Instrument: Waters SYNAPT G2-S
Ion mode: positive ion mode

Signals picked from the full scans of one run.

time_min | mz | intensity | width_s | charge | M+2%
0.12 | 231.099 | 1.6e3 | 7 | - | -
0.14 | 408.164 | 2.0e3 | 12 | - | -
0.14 | 402.352 | 1.7e3 | 6 | - | -
0.17 | 332.111 | 2.6e3 | 6 | - | -
0.17 | 835.604 | 1.5e3 | 5 | - | -
0.17 | 233.080 | 1.4e3 | 14 | - | -
0.19 | 766.679 | 1.6e3 | 13 | - | -
0.21 | 373.138 | 2.0e3 | 20 | - | -
0.23 | 288.092 | 2.7e3 | 15 | - | -
0.23 | 323.108 | 1.6e3 | 7 | - | -
0.23 | 291.085 | 1.6e3 | 16 | - | -
0.23 | 254.099 | 1.6e3 | 13 | - | -
0.23 | 290.137 | 1.5e3 | 20 | - | -
0.24 | 310.135 | 4.3e3 | 81 | - | -
0.24 | 398.122 | 1.7e3 | 14 | - | -
0.26 | 791.580 | 1.7e3 | 21 | - | -
0.28 | 306.103 | 1.7e3 | 7 | - | -
0.28 | 350.136 | 1.6e3 | 17 | - | -
0.28 | 322.163 | 1.5e3 | 18 | - | -
0.31 | 230.045 | 2.0e3 | 161 | - | -
0.31 | 126.053 | 1.9e3 | 159 | - | -
0.31 | 244.115 | 1.6e3 | 31 | - | -
0.31 | 336.142 | 1.5e3 | 11 | - | -
0.32 | 438.372 | 1.6e3 | 5 | - | -
0.32 | 347.109 | 1.4e3 | 10 | - | -
0.34 | 391.146 | 2.3e3 | 19 | - | -
0.34 | 361.125 | 1.9e3 | 22 | - | -
0.34 | 288.084 | 1.9e3 | 16 | - | -
0.34 | 609.374 | 1.7e3 | 6 | - | -
0.34 | 422.184 | 1.7e3 | 12 | - | -
0.34 | 175.073 | 1.6e3 | 57 | - | -
0.34 | 239.145 | 1.4e3 | 9 | - | -
0.34 | 326.100 | 1.3e3 | 27 | - | -
0.36 | 130.157 | 9.0e3 | 137 | - | -
0.36 | 303.103 | 1.9e3 | 14 | - | -
0.36 | 325.135 | 1.7e3 | 16 | - | -
0.36 | 207.099 | 1.4e3 | 30 | - | -
0.36 | 447.172 | 1.3e3 | 16 | - | -
0.36 | 343.010 | 1.3e3 | 10 | - | -
0.37 | 214.104 | 1.5e3 | 13 | - | -
0.39 | 345.148 | 1.6e3 | 7 | - | -
0.41 | 409.176 | 1.7e3 | 9 | - | -
0.41 | 348.179 | 1.5e3 | 12 | - | -
0.41 | 618.340 | 1.4e3 | 16 | - | -
0.43 | 357.165 | 1.7e3 | 25 | - | -
0.43 | 174.089 | 1.5e3 | 20 | - | -
0.43 | 179.079 | 1.5e3 | 46 | - | -
0.43 | 276.106 | 1.5e3 | 8 | - | -
0.43 | 810.546 | 1.5e3 | 12 | - | -
0.43 | 179.068 | 1.4e3 | 7 | - | -
0.44 | 360.179 | 1.6e3 | 5 | - | -
0.44 | 326.140 | 1.6e3 | 12 | - | -
0.44 | 330.094 | 1.6e3 | 11 | - | -
0.44 | 194.115 | 1.6e3 | 156 | - | -
0.44 | 335.336 | 1.6e3 | 22 | - | -
0.44 | 439.212 | 1.5e3 | 15 | - | -
0.44 | 366.404 | 1.4e3 | 8 | - | -
0.46 | 402.221 | 2.1e3 | 29 | - | -
0.46 | 748.530 | 2.0e3 | 33 | - | -
0.46 | 571.418 | 1.4e3 | 6 | - | -
0.48 | 839.776 | 1.6e3 | 21 | - | -
0.49 | 206.046 | 1.7e3 | 6 | - | -
0.49 | 401.138 | 1.7e3 | 11 | - | -
0.49 | 488.501 | 1.3e3 | 10 | - | -
0.53 | 134.095 | 1.6e3 | 15 | - | -
0.53 | 796.530 | 1.4e3 | 11 | - | -
0.53 | 447.173 | 1.4e3 | 5 | - | -
0.53 | 111.042 | 1.2e3 | 8 | - | -
0.55 | 415.168 | 2.0e3 | 15 | - | -
0.55 | 398.189 | 1.6e3 | 11 | - | -
0.55 | 540.438 | 1.3e3 | 11 | - | -
0.57 | 571.451 | 1.7e3 | 16 | - | -
0.59 | 155.086 | 2.4e3 | 14 | - | -
0.59 | 145.099 | 2.3e3 | 5 | - | -
0.59 | 125.094 | 2.1e3 | 15 | - | -
0.59 | 141.089 | 1.8e3 | 22 | - | -
0.59 | 131.084 | 1.5e3 | 42 | - | -
0.59 | 806.710 | 1.3e3 | 13 | - | -
0.59 | 398.120 | 1.3e3 | 10 | - | -
0.61 | 128.060 | 1.6e3 | 4 | - | -
0.61 | 565.351 | 1.5e3 | 7 | - | -
0.61 | 149.094 | 1.5e3 | 18 | - | -
0.61 | 777.563 | 1.5e3 | 6 | - | -
0.61 | 214.087 | 1.5e3 | 16 | - | -
0.61 | 441.314 | 1.4e3 | 9 | - | -
0.63 | 310.125 | 6.1e3 | 81 | - | -
0.63 | 205.083 | 1.4e3 | 11 | - | -
0.63 | 609.374 | 1.2e3 | 10 | - | -
0.64 | 293.109 | 2.8e3 | 30 | - | -
0.64 | 225.091 | 1.7e3 | 27 | - | -
0.64 | 747.554 | 1.4e3 | 23 | - | -
0.64 | 176.070 | 1.4e3 | 13 | - | -
0.66 | 320.147 | 1.5e3 | 7 | - | -
0.68 | 323.109 | 1.3e3 | 21 | - | -
0.68 | 120.010 | 1.2e3 | 9 | - | -
0.68 | 172.094 | 1.2e3 | 6 | - | -
0.69 | 425.199 | 1.9e3 | 15 | - | -
0.69 | 249.139 | 1.4e3 | 10 | - | -
0.69 | 809.730 | 1.3e3 | 5 | - | -
0.71 | 268.975 | 1.8e3 | 30 | - | -
0.71 | 173.059 | 1.7e3 | 25 | - | -
0.71 | 593.432 | 1.5e3 | 8 | - | -
0.71 | 239.145 | 1.4e3 | 16 | - | -
0.71 | 360.178 | 1.4e3 | 9 | - | -
0.71 | 136.082 | 1.3e3 | 8 | - | -
0.73 | 342.132 | 1.4e3 | 8 | - | -
0.73 | 217.049 | 1.3e3 | 9 | - | -
0.73 | 311.165 | 1.3e3 | 6 | - | -
0.73 | 109.100 | 1.2e3 | 7 | - | -
0.75 | 293.104 | 2.8e3 | 8 | - | -
0.75 | 615.444 | 1.9e3 | 46 | - | -
0.75 | 177.109 | 1.5e3 | 14 | - | -
0.78 | 345.149 | 1.6e3 | 22 | - | -
0.78 | 291.085 | 1.1e3 | 10 | - | -
0.84 | 666.082 | 6.5e3 | 4 | - | -
0.84 | 399.243 | 1.8e3 | 15 | - | -
0.84 | 134.095 | 1.4e3 | 10 | - | -
0.84 | 398.189 | 1.4e3 | 12 | - | -
0.84 | 318.132 | 1.4e3 | 42 | - | -
0.84 | 438.373 | 1.2e3 | 13 | - | -
0.86 | 254.099 | 1.7e3 | 5 | - | -
0.86 | 343.988 | 1.5e3 | 13 | - | -
0.86 | 703.529 | 1.5e3 | 13 | - | -
0.86 | 469.386 | 1.4e3 | 8 | - | -
0.86 | 268.114 | 1.3e3 | 21 | - | -
0.86 | 377.321 | 1.3e3 | 24 | - | -
0.86 | 141.089 | 1.2e3 | 8 | - | -
0.88 | 328.204 | 1.8e3 | 28 | - | -
0.89 | 486.210 | 2.3e3 | 110 | - | -
0.89 | 332.351 | 1.6e3 | 57 | - | -
0.89 | 421.346 | 1.5e3 | 5 | - | -
0.89 | 334.163 | 1.4e3 | 35 | - | -
0.93 | 228.106 | 2.6e3 | 10 | - | -
0.93 | 187.073 | 1.9e3 | 33 | - | -
0.93 | 809.729 | 1.6e3 | 14 | - | -
0.93 | 571.452 | 1.3e3 | 17 | - | -
0.95 | 264.121 | 1.6e3 | 23 | - | -
0.95 | 433.176 | 1.6e3 | 11 | - | -
0.95 | 176.071 | 1.5e3 | 31 | - | -
0.95 | 179.034 | 1.5e3 | 23 | - | -
0.95 | 577.244 | 1.3e3 | 18 | - | -
0.95 | 477.302 | 1.2e3 | 6 | - | -
0.96 | 390.161 | 1.7e3 | 26 | - | -
0.96 | 172.094 | 1.4e3 | 10 | - | -
0.96 | 488.502 | 1.4e3 | 21 | - | -
0.96 | 401.137 | 1.4e3 | 9 | - | -
0.96 | 363.367 | 1.3e3 | 28 | - | -
0.98 | 122.079 | 3.9e4 | 115 | - | -
0.98 | 293.101 | 2.2e3 | 14 | - | -
0.98 | 652.401 | 1.9e3 | 44 | - | -
0.98 | 206.115 | 1.7e3 | 130 | - | -
0.98 | 415.170 | 1.6e3 | 8 | - | -
0.98 | 348.179 | 1.4e3 | 19 | - | -
0.98 | 733.538 | 1.3e3 | 7 | - | -
1.00 | 298.143 | 1.9e3 | 146 | - | -
1.00 | 458.209 | 1.8e3 | 101 | - | -
1.00 | 554.229 | 1.5e3 | 50 | - | -
1.00 | 207.099 | 1.3e3 | 31 | - | -
1.01 | 206.046 | 2.3e3 | 128 | - | -
1.03 | 485.208 | 6.9e3 | 103 | - | -
1.03 | 348.131 | 3.0e3 | 11 | - | -
1.03 | 402.221 | 2.5e3 | 37 | - | -
1.03 | 303.103 | 1.6e3 | 36 | - | -
1.03 | 343.988 | 1.3e3 | 9 | - | -
1.05 | 276.105 | 2.3e3 | 20 | - | -
1.05 | 364.203 | 2.1e3 | 68 | - | -
1.05 | 356.111 | 1.9e3 | 78 | - | -
1.05 | 486.183 | 1.7e3 | 103 | - | -
1.05 | 291.103 | 1.6e3 | 29 | - | -
1.05 | 447.172 | 1.4e3 | 9 | - | -
1.05 | 360.214 | 1.2e3 | 10 | - | -
1.05 | 249.138 | 1.1e3 | 11 | - | -
1.07 | 277.085 | 2.4e3 | 52 | - | -
1.07 | 398.188 | 1.7e3 | 28 | - | -
1.07 | 357.163 | 1.7e3 | 16 | - | -
1.07 | 300.212 | 1.5e3 | 28 | - | -
1.07 | 489.200 | 1.5e3 | 17 | - | -
1.07 | 335.336 | 1.5e3 | 16 | - | -
1.07 | 376.351 | 1.5e3 | 12 | - | -
1.07 | 704.504 | 1.4e3 | 48 | - | -
1.07 | 145.063 | 1.3e3 | 33 | - | -
1.08 | 104.069 | 3.7e3 | 114 | - | -
1.08 | 363.152 | 1.4e3 | 25 | - | -
1.08 | 488.350 | 1.2e3 | 15 | - | -
1.11 | 373.137 | 2.5e3 | 34 | - | -
1.11 | 240.120 | 1.7e3 | 113 | - | -
1.11 | 429.162 | 1.6e3 | 119 | - | -
1.11 | 405.161 | 1.5e3 | 28 | - | -
1.13 | 348.320 | 1.3e3 | 21 | - | -
1.15 | 244.114 | 1.7e3 | 131 | - | -
1.15 | 322.163 | 1.5e3 | 5 | - | -
1.15 | 501.183 | 1.4e3 | 11 | - | -
1.15 | 283.095 | 1.2e3 | 12 | - | -
1.16 | 155.087 | 1.7e3 | 106 | - | -
1.16 | 834.602 | 1.6e3 | 35 | - | -
1.16 | 297.042 | 1.6e3 | 77 | - | -
1.18 | 390.163 | 1.6e3 | 14 | - | -
1.18 | 659.503 | 1.4e3 | 5 | - | -
1.18 | 136.110 | 1.1e3 | 20 | - | -
1.20 | 342.132 | 1.7e3 | 18 | - | -
